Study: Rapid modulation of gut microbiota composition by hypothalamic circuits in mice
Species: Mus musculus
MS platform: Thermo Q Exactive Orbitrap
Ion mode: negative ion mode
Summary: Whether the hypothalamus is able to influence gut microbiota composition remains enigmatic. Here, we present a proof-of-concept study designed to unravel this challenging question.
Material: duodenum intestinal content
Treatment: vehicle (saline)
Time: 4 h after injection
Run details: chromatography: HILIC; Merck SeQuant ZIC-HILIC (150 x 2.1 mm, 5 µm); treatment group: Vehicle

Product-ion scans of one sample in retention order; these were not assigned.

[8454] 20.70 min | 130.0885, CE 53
61.9884 100
91.9896 7
86.4613 5
86.4278 5
83.0232 4
70.3147 4

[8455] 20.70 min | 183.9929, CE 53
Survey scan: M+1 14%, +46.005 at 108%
68.9957 100
57.9756 43
69.9993 35
91.9906 26
113.9899 19
61.9881 15
172.7949 14

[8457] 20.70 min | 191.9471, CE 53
61.9884 100
145.8641 13
163.8744 7

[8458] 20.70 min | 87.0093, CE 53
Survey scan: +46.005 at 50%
68.0813 100
54.3706 96
68.4016 89

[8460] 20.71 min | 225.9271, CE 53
61.9884 100
91.9921 15
90.9787 8
188.2068 8
133.8567 8
165.8279 8

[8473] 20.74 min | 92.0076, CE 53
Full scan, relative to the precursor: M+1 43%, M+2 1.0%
80.1239 100
82.6049 93

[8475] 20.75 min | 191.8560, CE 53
145.8636 100
163.8739 45
191.8560 11
168.0475 7
189.5840 6

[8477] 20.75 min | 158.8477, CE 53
158.8481 100
91.9892 42
91.9940 41
110.9998 41
119.9603 39
68.9919 36
57.9853 29

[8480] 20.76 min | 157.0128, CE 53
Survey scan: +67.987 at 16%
89.0254 100
104.2404 61
89.0206 55
78.8964 53
109.2502 53
83.6908 44
57.2875 44

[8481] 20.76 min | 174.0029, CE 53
61.9883 100
91.9938 13
82.9354 12
53.9389 9

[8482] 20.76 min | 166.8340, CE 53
68.9957 100
91.9895 93
166.8355 75
66.0235 58

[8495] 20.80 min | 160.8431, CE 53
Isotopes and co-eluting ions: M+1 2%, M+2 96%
160.8435 100
130.0034 3
114.5753 2
121.4634 2
52.9383 2
90.2164 2

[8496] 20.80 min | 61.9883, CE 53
61.9883 100

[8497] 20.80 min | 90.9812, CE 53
82.3839 100
52.7851 95
66.5675 87
61.4168 84
54.3786 82
71.0493 81

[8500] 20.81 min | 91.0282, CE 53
78.6552 100
88.3643 94
59.9855 93
50.3316 79

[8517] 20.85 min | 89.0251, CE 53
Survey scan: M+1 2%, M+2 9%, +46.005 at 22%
89.0252 100
71.0140 3
73.9868 2
67.9823 2
67.0611 2
56.9028 1

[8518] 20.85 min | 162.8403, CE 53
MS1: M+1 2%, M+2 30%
162.8406 100
61.9884 11
91.9913 5
127.0366 3
100.1334 3
107.0572 3
109.9149 3

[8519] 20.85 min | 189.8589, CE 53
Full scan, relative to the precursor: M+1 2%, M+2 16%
61.9884 100
143.8665 65
161.8771 44
189.8592 8

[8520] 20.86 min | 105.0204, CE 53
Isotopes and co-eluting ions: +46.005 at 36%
59.0137 100
77.6878 17
50.7721 15
89.7870 15
70.6088 14
52.1802 14

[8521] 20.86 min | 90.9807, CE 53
79.3050 100
79.5324 87
79.6484 86
68.3436 84
54.0762 82

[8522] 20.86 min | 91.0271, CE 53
77.8850 100

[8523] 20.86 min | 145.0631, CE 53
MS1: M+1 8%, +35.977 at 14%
118.5784 100
132.1548 91
71.5010 89
120.0525 83
82.6468 81
70.6906 79
82.4853 74

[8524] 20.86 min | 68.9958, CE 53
58.9876 100
55.9427 88
58.9824 87
56.1445 86

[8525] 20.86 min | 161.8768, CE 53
143.8668 100
161.8768 60
141.1561 36
91.9905 33

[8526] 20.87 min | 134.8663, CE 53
92.0262 100
134.8667 86
65.0144 42
89.0249 24
66.0098 13

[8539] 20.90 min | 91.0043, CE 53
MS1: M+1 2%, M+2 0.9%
59.2859 100
57.9840 100

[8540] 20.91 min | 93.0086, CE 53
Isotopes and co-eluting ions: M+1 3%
64.8104 100
53.3927 86
70.3059 84
60.4793 80
56.6378 76

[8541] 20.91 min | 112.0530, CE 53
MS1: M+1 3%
112.0531 100
91.9929 4
77.8425 3
70.7446 3
72.6790 3
55.6796 3

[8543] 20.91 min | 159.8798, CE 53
141.8690 100
159.8801 89
61.9884 81
91.9909 20
99.0763 20
80.8997 19
66.9176 16

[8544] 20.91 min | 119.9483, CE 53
61.9883 100
96.1438 7
77.8526 6
112.3183 6
53.3658 6
56.4583 5
61.3844 5

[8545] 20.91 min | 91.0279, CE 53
91.0294 100
63.5477 91
68.0792 73
60.9128 71
80.2928 70

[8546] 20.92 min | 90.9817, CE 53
76.9546 100
51.4391 85
50.7787 74

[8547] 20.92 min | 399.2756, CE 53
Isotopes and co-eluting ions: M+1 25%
162.5292 100
221.3303 83
91.9922 79
116.9101 73
89.4682 72
141.1865 68
54.1362 67
55.6700 64
56.3486 63
52.3446 57

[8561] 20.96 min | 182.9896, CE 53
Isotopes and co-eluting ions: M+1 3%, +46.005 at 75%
68.9958 100
112.9871 23

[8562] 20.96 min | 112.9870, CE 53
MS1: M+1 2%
68.9958 100

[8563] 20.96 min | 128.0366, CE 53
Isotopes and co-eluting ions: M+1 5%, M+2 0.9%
128.0367 100
91.9915 15
98.7600 9
54.3512 9
93.2618 8
58.6401 8
61.5134 7
73.1629 7
55.9662 7
55.7368 7

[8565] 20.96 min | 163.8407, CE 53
61.8470 100
53.4137 87

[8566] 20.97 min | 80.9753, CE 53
63.6693 100
61.9849 97
58.8942 89

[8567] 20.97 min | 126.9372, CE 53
82.9465 100
80.0537 12
92.2962 10
84.6246 10
62.8566 10
56.7943 10
51.5151 9

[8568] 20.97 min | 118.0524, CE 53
74.0247 100
91.9911 56
111.7788 51
112.4049 49
60.4374 43
81.2690 42
100.7589 42
99.7242 40
104.2829 39
58.7267 37
67.5099 35
54.1458 32

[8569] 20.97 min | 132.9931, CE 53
68.9957 100
115.0058 38
91.9911 26
112.9876 20
105.0245 19
59.0726 19
66.9978 18

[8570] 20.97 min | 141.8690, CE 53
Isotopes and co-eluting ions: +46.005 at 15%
141.8702 100
70.5454 88
58.5573 75
120.3224 72
70.5150 70
89.2318 70
76.2125 66
55.2900 63
50.0312 58

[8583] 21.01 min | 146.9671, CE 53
61.9884 100

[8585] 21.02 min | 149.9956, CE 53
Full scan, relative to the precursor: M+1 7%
84.9200 100
100.3492 96
135.6014 90
114.8432 89
106.9712 86
115.4713 85
74.3659 81
58.3751 73

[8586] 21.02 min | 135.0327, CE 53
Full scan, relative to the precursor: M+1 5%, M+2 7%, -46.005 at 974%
92.0263 100
135.0326 93
65.0146 40
89.0251 38
66.0098 14
51.0793 7

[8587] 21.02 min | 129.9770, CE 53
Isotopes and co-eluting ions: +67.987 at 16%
61.9883 100
91.9919 5
114.3160 4

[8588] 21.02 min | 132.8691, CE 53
132.8692 100
68.9959 52
106.5640 16
71.0143 14
114.3403 13
102.6830 12
65.3138 11
75.5815 10

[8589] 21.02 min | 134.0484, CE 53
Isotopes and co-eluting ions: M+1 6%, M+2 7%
134.0484 100
107.0380 39
91.9917 25
85.6837 14
58.4457 12

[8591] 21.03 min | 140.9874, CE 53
91.9904 100
116.3772 42
68.3565 39
80.0477 39
117.5943 38
60.2458 37
54.8407 36

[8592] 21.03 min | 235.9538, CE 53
61.9883 100
91.9893 15
91.9941 8
177.0596 7

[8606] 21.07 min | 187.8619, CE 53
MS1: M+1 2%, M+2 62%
61.9883 100
141.8695 64
159.8801 44
187.8622 6

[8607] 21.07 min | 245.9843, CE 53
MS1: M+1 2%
61.9883 100

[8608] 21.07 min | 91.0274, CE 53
72.4676 100
65.5193 89
57.6652 80
63.1389 77
55.4828 74
70.5948 69
50.0627 66

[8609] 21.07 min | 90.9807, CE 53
57.1139 100
77.7678 100
52.4053 96
53.7862 92
50.9968 84
54.5598 84
50.7821 76

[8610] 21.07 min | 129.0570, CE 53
84.9438 100
106.4254 17
105.1774 17

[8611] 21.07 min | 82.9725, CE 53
52.8384 100
51.1947 88
64.7546 87
57.8623 84
53.5253 82
70.1741 80

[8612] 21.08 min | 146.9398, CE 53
61.9883 100

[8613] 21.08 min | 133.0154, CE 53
68.9959 100
115.0048 22
60.8686 20
55.6166 18
60.3383 15
50.4885 14

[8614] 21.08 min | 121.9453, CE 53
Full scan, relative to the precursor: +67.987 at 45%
61.9885 100
94.0309 43
83.0055 23
91.9916 21

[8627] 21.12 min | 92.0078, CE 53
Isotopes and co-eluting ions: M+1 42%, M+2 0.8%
87.1208 100
54.4176 76
66.3474 73
55.7113 73
50.2470 71

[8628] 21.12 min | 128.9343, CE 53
84.9439 100
91.9891 30
82.0530 19

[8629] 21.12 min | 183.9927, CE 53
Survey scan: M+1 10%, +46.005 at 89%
68.9958 100
69.9991 60
57.9757 30
113.9904 18
108.8488 12
65.0079 9

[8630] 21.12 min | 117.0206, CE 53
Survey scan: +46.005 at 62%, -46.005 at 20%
73.0299 100
91.9902 57
117.0207 25
93.7375 19

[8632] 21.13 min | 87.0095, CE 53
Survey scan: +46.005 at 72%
83.1886 100
64.6893 90
71.3989 85

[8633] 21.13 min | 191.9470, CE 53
61.9884 100
145.8637 33
163.8736 21
63.9931 5
59.0463 4

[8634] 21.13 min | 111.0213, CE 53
73.9641 100
62.7085 93
73.9335 87
66.7244 85
59.3784 83
52.5302 83
64.1324 83
51.1217 81
60.0171 79
51.4732 78
53.1382 76
54.4113 72

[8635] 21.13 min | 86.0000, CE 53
86.0002 100
82.6463 37
66.9134 33

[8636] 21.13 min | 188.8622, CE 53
61.9884 100
160.8804 30
91.9921 15
83.3103 15
104.1867 14
167.5708 13
163.4509 12
67.1413 12

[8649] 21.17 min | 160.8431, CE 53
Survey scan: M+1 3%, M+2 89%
160.8434 100
91.9933 3
113.6059 2
114.7294 2
84.3309 2
64.7249 2

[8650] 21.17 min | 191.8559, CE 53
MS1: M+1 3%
61.9884 100
145.8635 32
163.8739 31
91.9901 7
122.0524 5
84.0083 5

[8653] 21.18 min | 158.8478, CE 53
158.8477 100
91.9929 46
73.9927 42
89.8847 42
102.0394 40

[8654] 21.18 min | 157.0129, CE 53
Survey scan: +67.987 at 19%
89.0251 100
91.9908 42
82.0414 38
104.9364 35
60.9033 33

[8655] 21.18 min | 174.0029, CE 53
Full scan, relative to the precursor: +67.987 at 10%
61.9883 100
91.9934 8
95.9329 7
112.8530 7
83.0474 7
62.9462 7

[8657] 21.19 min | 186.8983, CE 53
61.9883 100
122.8957 45
99.9406 11
62.9954 9

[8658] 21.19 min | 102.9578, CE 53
61.9886 100
53.3249 56
51.1388 53

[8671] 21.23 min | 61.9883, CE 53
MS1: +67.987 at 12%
61.9883 100

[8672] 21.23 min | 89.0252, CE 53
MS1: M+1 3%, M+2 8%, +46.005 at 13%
89.0252 100
71.0141 2
67.3913 2
74.4220 2

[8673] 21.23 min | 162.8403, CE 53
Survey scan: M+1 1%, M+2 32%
162.8403 100
61.9883 9
91.9926 3
124.0948 3
61.9411 3

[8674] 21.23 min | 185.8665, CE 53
61.9883 100
139.8741 63
157.8846 33
57.9757 16
98.0168 11
73.0275 9
52.9373 8

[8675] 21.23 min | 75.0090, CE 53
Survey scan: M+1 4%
75.0091 100
68.5187 10

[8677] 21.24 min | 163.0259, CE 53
61.9884 100
91.9921 27
115.1144 20
54.0834 17
82.0144 17
54.9994 15

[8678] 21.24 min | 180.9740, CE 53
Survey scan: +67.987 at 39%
92.9210 100
91.9902 98
92.0259 63
94.0203 46
135.0328 45
121.1379 39

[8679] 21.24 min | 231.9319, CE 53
61.9884 100
99.9269 27
127.9089 17
220.8774 17
141.1340 16
50.0301 13

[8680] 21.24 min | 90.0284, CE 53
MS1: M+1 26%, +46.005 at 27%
90.0286 100
66.2769 26

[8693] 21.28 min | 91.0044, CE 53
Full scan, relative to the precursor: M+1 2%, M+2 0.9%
51.6064 100
56.9872 97
70.6748 96

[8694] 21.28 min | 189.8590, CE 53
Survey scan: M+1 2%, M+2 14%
61.9883 100
143.8665 56
161.8771 42
189.8598 6

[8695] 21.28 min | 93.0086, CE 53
93.0103 100
80.0333 98
71.6887 97
64.1537 84

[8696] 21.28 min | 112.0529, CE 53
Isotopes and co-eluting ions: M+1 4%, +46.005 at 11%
112.0531 100
101.0592 4
62.0571 4
72.8988 4

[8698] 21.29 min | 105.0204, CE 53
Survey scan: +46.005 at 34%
59.0137 100
91.9898 14
73.3529 11
78.5505 10
72.9934 9

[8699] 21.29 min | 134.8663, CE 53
92.0261 100
134.8668 81
89.0251 32
65.0147 23
66.0097 18

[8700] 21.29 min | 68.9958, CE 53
65.8159 100
65.4421 86
59.4182 82
